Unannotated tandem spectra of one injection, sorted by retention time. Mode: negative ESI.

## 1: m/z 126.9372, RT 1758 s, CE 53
strong [over 30%]: [55.409	59.363	65.874	82.946	95.294]

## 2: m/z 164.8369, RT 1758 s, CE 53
strong [over 30%]: [54.080	71.038	91.973	97.889	105.021	110.114	164.838]

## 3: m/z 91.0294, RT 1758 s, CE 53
strong [over 30%]: [51.130	60.874	73.985]

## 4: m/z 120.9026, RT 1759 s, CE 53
strong [over 30%]: [54.176	57.403	69.145	76.661	87.191	112.141]

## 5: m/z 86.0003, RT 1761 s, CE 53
strong [over 30%]: [86.000]
medium [5 to 30%]: [55.100	74.978]

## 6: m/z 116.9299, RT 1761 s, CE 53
strong [over 30%]: [99.927	116.930]
medium [5 to 30%]: [51.048	51.264	69.695	70.488	74.418	80.327]

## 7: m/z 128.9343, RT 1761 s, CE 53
strong [over 30%]: [50.238	69.936	84.944	91.440	100.590]

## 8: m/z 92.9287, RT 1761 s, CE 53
strong [over 30%]: [61.439	65.014	65.505	69.783	80.009	90.241]

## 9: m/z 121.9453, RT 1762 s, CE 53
strong [over 30%]: [61.988]
medium [5 to 30%]: [50.973	51.280	57.422	66.042	73.500	114.229]

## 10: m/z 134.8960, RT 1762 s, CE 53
strong [over 30%]: [57.029	99.927	104.932	134.896]

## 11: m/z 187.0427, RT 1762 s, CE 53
strong [over 30%]: [58.968	88.091	115.022	187.043]

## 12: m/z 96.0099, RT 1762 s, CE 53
strong [over 30%]: [60.754	68.014	91.977]

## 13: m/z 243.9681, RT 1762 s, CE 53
strong [over 30%]: [59.531	61.988	67.540	73.415	88.853	94.309	99.927	172.680	225.101]
medium [5 to 30%]: [51.458	54.835]

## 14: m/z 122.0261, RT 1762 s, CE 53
strong [over 30%]: [61.988]
medium [5 to 30%]: [51.565	53.101	61.911	75.995	107.488]

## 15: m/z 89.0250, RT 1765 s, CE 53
strong [over 30%]: [89.025]
weak [up to 5%]: [71.014	87.009]

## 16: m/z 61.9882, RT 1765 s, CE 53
strong [over 30%]: [61.988]

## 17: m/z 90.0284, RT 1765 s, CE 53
strong [over 30%]: [90.029]
medium [5 to 30%]: [55.005	60.435	68.377	69.956	79.256	79.262]

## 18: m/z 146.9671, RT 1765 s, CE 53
strong [over 30%]: [61.988]
weak [up to 5%]: [62.501	84.459	99.914	103.718	105.675]

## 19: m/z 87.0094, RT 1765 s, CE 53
strong [over 30%]: [51.698	63.078	64.052	65.780	68.535	71.953	76.362	84.242]

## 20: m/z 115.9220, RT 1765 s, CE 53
strong [over 30%]: [53.359	63.433	67.565	105.073	113.917]

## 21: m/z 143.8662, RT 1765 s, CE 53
strong [over 30%]: [53.808	54.377	67.932	82.043	93.288	109.521]

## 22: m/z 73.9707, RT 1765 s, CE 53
strong [over 30%]: [54.334	55.354	55.929	56.281	57.515	58.664	58.986	59.606	61.146	62.694	63.691	65.941	67.029	67.098	67.603	67.682	69.880	72.316]

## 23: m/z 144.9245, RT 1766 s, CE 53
strong [over 30%]: [51.801	58.464	59.286	59.289	59.585	62.681	66.635	70.384	79.605	84.274	91.204	141.734]

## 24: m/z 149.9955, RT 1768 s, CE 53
strong [over 30%]: [56.039	69.078	100.920	106.006	149.996]

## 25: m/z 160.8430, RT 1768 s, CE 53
strong [over 30%]: [160.843]
medium [5 to 30%]: [54.605	59.416	153.768]

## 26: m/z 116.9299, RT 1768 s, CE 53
strong [over 30%]: [50.649	51.283	54.648	100.580]

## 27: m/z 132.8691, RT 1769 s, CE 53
strong [over 30%]: [58.287	64.536	80.829	132.870]

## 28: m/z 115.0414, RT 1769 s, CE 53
strong [over 30%]: [71.946	91.974	98.129	106.108]

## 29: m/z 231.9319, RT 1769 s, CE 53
strong [over 30%]: [65.009	97.987	111.125	176.867	177.199]

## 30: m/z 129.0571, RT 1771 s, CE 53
strong [over 30%]: [56.214	90.351	121.783]

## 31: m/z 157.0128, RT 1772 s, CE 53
strong [over 30%]: [53.925	59.196	59.742	63.167	66.339	69.555	89.025	111.916	137.538]

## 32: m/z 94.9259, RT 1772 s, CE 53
strong [over 30%]: [50.965	56.853]

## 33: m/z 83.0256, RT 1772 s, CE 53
strong [over 30%]: [83.026]
medium [5 to 30%]: [55.243	70.047	70.404	79.621]

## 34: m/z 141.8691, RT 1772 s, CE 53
strong [over 30%]: [51.880	51.976	59.568	106.105]

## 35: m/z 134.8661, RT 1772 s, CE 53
strong [over 30%]: [51.006	54.478	72.676	79.161	81.588	85.814	95.728	97.761	108.391	110.491	127.720	134.867]

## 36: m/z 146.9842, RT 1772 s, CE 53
strong [over 30%]: [61.988]
weak [up to 5%]: [89.025	91.977]

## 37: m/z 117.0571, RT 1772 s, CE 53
strong [over 30%]: [99.927]
medium [5 to 30%]: [53.613	60.572	105.603]

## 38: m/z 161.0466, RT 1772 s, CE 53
strong [over 30%]: [73.904	90.883	91.975	155.994]

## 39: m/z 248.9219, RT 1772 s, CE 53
strong [over 30%]: [62.909	68.977	79.021	87.108	91.974	139.178	206.180	212.983]

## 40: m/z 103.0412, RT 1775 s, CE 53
strong [over 30%]: [51.613	51.862	54.712	61.584	75.689	97.752	99.067]

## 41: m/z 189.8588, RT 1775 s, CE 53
strong [over 30%]: [73.886	114.994	143.867	158.023]

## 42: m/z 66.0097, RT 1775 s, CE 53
strong [over 30%]: [66.010]
medium [5 to 30%]: [50.188	52.539	55.116]

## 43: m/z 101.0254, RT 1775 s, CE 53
strong [over 30%]: [69.339]

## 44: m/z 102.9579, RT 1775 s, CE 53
strong [over 30%]: [57.034	59.014	64.399	87.358	100.647]

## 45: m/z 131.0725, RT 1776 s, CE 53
strong [over 30%]: [54.935	63.600	91.439	123.199	128.590]

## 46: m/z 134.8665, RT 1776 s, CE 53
strong [over 30%]: [59.615	74.598	78.376	89.683	100.632	120.321	134.867]

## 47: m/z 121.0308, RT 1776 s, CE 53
strong [over 30%]: [56.983	59.925	72.910	85.867	121.031]

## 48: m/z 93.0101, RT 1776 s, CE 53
strong [over 30%]: [56.203	57.211	65.015	72.592	80.017	85.777	93.010]

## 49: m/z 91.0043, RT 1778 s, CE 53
strong [over 30%]: [51.752	54.243	56.364	58.174	60.257	62.203	79.587]

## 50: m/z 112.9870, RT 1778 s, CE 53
strong [over 30%]: [67.355	68.996]
medium [5 to 30%]: [56.879	57.729	62.528	62.798	70.639	80.913]

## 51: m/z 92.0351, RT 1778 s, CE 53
strong [over 30%]: [50.154	51.018	53.511	74.068	85.327	92.035]

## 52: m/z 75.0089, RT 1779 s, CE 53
strong [over 30%]: [54.437	55.964	59.827	61.619	72.896	75.009]

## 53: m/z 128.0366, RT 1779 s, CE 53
strong [over 30%]: [51.818	62.317	64.889	72.816	91.974	107.040]

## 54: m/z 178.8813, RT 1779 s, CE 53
strong [over 30%]: [57.976]
medium [5 to 30%]: [50.766	89.927	93.982	142.327	143.761]

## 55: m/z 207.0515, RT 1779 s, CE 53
strong [over 30%]: [50.329	51.296	71.631	148.204	154.934	194.326]

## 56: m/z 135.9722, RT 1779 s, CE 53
strong [over 30%]: [60.955	61.433]

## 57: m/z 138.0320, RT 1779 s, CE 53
strong [over 30%]: [54.849	55.057	58.299	85.352	93.355]

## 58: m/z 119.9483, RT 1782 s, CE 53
strong [over 30%]: [61.988]
medium [5 to 30%]: [52.065	63.057]

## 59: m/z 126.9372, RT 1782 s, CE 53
strong [over 30%]: [51.093	91.975	100.964	104.578	108.459]

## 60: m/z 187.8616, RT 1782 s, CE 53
strong [over 30%]: [53.899	61.988	76.104	101.983	137.899	141.869	159.880]

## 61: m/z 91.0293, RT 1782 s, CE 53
strong [over 30%]: [62.219]

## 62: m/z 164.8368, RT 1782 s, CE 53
strong [over 30%]: [61.162	108.875	139.048	164.837]

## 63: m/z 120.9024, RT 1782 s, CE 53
strong [over 30%]: [57.109	67.850]

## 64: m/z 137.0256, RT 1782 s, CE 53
strong [over 30%]: [75.060	93.036	102.130	119.986	130.859]

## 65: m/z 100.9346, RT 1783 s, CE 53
strong [over 30%]: [57.172	92.887	98.032]

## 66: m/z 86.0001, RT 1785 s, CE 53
strong [over 30%]: [74.008	86.000]
medium [5 to 30%]: [67.863	69.973	72.411]

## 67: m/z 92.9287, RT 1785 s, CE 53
strong [over 30%]: [65.014	72.577	83.166	85.406	92.929]

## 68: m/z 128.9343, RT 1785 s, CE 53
strong [over 30%]: [51.915	56.954	58.931	75.013	75.909	79.946	82.903	84.944	85.046	85.967	89.048	96.903	105.957	107.112	117.143	118.107	120.932	125.933]

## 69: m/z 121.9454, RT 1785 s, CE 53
strong [over 30%]: [61.988]
medium [5 to 30%]: [52.369	57.809	73.762	80.167]

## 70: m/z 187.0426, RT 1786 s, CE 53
strong [over 30%]: [86.762	115.022	134.220	187.043]

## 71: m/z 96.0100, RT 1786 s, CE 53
strong [over 30%]: [54.089	54.423	60.487	76.970]

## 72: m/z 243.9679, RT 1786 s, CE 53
strong [over 30%]: [61.988	89.442	99.927]
medium [5 to 30%]: [51.763	52.467	55.343	56.459	78.312	79.464	83.747	91.973	176.439]

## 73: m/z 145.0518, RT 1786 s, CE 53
strong [over 30%]: [54.462	65.051	68.054	76.566	125.107	126.567]

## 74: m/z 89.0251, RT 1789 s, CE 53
strong [over 30%]: [89.025]
weak [up to 5%]: [71.014	87.009]

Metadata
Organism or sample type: Rattus norvegicus
Mass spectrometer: Thermo Q Exactive Orbitrap
Sample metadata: material: serum; time: 3 weeks treatment; health: control (group housed); dose: 15 mg/kg/day; treatment: fluoxetine; group: Control
Dataset: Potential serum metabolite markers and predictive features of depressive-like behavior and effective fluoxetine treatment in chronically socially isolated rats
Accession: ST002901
